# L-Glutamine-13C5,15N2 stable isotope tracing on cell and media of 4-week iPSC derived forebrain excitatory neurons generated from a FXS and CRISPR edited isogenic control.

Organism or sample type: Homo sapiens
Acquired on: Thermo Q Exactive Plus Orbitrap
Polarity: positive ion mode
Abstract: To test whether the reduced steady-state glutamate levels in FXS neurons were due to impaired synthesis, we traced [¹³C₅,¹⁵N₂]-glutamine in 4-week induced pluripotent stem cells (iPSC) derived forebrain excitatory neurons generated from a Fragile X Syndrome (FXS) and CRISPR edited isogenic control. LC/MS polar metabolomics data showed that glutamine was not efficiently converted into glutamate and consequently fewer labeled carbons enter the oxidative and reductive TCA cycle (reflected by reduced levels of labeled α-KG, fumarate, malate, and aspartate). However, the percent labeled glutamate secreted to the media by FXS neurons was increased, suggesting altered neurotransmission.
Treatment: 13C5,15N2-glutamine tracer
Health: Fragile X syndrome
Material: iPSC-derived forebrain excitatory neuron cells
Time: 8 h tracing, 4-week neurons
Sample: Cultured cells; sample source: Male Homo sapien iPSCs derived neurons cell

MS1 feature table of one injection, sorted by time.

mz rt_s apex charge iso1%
124.004 723 4.0e4 - -
122.007 725 2.4e5 - -
374.903 725 5.5e4 - -
105.103 725 5.3e4 - -
142.142 725 4.1e4 - -
228.196 726 8.0e4 - -
300.645 726 7.2e4 - -
195.974 726 6.7e4 - -
145.170 726 6.2e4 - -
128.144 726 6.1e4 - -
120.056 726 6.1e4 - -
162.929 726 5.4e4 - -
309.227 726 5.4e4 - -
164.092 726 3.4e4 - -
131.086 728 2.1e5 - -
398.265 728 5.1e4 - -
167.107 728 4.7e4 - -
251.130 729 1.0e5 - -
280.162 729 7.7e4 - -
272.186 729 6.1e4 - -
286.238 729 5.8e4 - -
182.024 729 5.0e4 - -
241.180 729 4.6e4 - -
184.133 731 7.3e4 - -
81.070 731 6.8e4 - -
314.269 731 6.5e4 - -
286.958 731 6.3e4 - -
182.118 731 6.1e4 - -
429.279 731 6.0e4 - -
311.269 731 5.5e4 - -
220.206 731 4.9e4 - -
149.096 731 4.6e4 - -
240.143 731 4.2e4 - -
164.063 731 4.0e4 - -
186.149 731 3.8e4 - -
313.122 732 9.6e4 - -
379.106 732 7.6e4 - -
313.176 732 6.9e4 - -
225.196 732 6.3e4 - -
235.090 732 5.9e4 - -
